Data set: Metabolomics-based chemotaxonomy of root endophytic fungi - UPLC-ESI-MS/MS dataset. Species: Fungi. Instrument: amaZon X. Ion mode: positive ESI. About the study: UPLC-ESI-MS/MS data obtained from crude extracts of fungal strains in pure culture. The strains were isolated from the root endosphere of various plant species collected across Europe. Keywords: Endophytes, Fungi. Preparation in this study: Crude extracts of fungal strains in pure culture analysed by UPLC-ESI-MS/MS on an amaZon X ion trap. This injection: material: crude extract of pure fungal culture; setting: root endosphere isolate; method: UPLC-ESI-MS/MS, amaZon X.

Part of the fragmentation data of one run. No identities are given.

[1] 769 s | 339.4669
over 15%: 303.306,321.289,322.289
up to 15%: 171.140,181.209,185.121,199.166,213.192,227.207,241.194,255.249,269.252,283.259,304.332

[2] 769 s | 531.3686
over 15%: 235.136,236.130,305.221,317.186,335.218,365.195,366.237,471.320,472.345
up to 15%: 221.110,237.124,319.159,336.173,453.289

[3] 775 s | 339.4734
over 15%: 303.309,321.266,322.274
up to 15%: 149.186,185.152,195.125,199.123,205.163,213.151,227.187,241.194,255.205,269.206,304.376

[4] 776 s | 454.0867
over 15%: 151.091,165.078,225.053,293.057,411.163,413.173,414.172,432.187
up to 15%: 152.118,310.155,432.894,433.208,436.322,452.437

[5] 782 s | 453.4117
over 15%: 151.071,165.090,224.992,292.929,312.360,413.179,436.194
up to 15%: 210.996,239.077,252.726,293.160,411.086,412.216,437.261

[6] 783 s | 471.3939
over 15%: 183.097,213.089,227.045,241.141,361.241,429.023,434.221,436.282,442.950,451.290,452.059,452.333,453.203,454.289

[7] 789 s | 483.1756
over 15%: 481.301
up to 15%: 272.290,283.186,403.326,405.095,436.205,440.998,442.082,463.185,464.306,465.337,466.499

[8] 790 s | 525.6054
over 15%: 243.127,256.289,270.254,283.284,284.246,327.197,479.246,480.319,483.195,489.386,506.405,507.265,508.475,509.357

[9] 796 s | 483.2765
over 15%: 227.054,283.154,403.204,404.178,405.170,435.202,437.345,463.359,464.369,465.057,465.333,466.180,481.327
up to 15%: 272.338

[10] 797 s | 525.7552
over 15%: 268.266,270.296,283.242,284.323,327.177,506.335,507.299,508.389
up to 15%: 256.285,271.278,297.288,298.319,509.124,518.277

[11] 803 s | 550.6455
over 15%: 294.261,295.259,300.272
up to 15%: 282.314,301.211,532.508,533.611

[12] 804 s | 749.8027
over 15%: 566.924,567.357,567.854,568.298,568.829
up to 15%: 388.207,566.398,569.305,569.821,709.358,729.535,743.508,747.627

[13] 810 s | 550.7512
over 15%: 294.230,295.299,296.272,300.349,532.476,533.066
up to 15%: 282.257,341.305,370.768,371.231,379.207,505.187,513.223,533.413

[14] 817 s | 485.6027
over 15%: 148.178,255.166,261.202,311.244,374.209,423.243,429.170,432.242,438.679,441.274,441.526,466.406,467.210,483.263

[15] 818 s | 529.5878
over 15%: 305.116,384.397,418.243,448.270,449.298,450.272,451.253,483.109,484.260,487.304,493.178,510.337,511.231,512.344

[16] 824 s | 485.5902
over 15%: 162.022,256.187,256.961,305.133,313.136,439.195,440.293,442.991,463.281,465.077,466.320,467.174,468.306,469.291

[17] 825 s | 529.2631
over 15%: 270.282,271.287,300.311,301.246,509.476
up to 15%: 272.297,282.305,283.304,510.480

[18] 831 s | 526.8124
over 15%: 270.275,271.326,300.262
up to 15%: 283.260,327.181,447.264,484.231,508.421,509.384

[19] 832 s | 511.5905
over 15%: 255.078,256.207,283.078,284.329,327.193,461.233,463.220,465.196,469.175,470.174,477.350,493.224,494.353,509.540

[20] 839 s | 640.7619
over 15%: 283.278,284.277,311.281
up to 15%: 255.218,312.285,383.267,577.443,579.405,593.356,595.249,603.301,623.330,624.349,638.527

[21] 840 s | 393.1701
over 15%: 149.028,166.993,279.069,281.149
up to 15%: 150.037,260.200,260.897,280.067

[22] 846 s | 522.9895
over 15%: 298.349

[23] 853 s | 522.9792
over 15%: 255.160,270.291,299.372
up to 15%: 268.337,283.089,301.118,350.205,351.191,363.258,438.178,477.331,479.170,479.451,482.194

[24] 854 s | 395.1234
over 15%: 255.183,268.120,269.189,270.118,271.128,303.105,312.347,323.277,349.216,375.342,376.354,377.136,377.401,380.109

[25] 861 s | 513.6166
over 15%: 177.107,256.267,278.053,283.334,301.149,327.146,399.284,413.184,458.052,467.164,479.302,495.142,495.384,496.289

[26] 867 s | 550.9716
over 15%: 298.351
up to 15%: 300.293,433.385,491.370,504.077

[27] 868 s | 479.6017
over 15%: 197.121,239.068,461.337
up to 15%: 298.281,321.299,326.147,351.209,377.271,396.461,433.384,435.303,458.283,458.908,462.237

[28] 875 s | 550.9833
over 15%: 298.364,299.355,535.358
up to 15%: 491.404,505.441

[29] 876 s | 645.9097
over 15%: 527.351,528.388
up to 15%: 273.173,293.092,309.067,422.227,441.268,487.141,491.241,567.299,570.263,573.431,609.312,627.467

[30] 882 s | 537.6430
over 15%: 255.163
up to 15%: 197.053,213.082,256.152,491.354,492.321
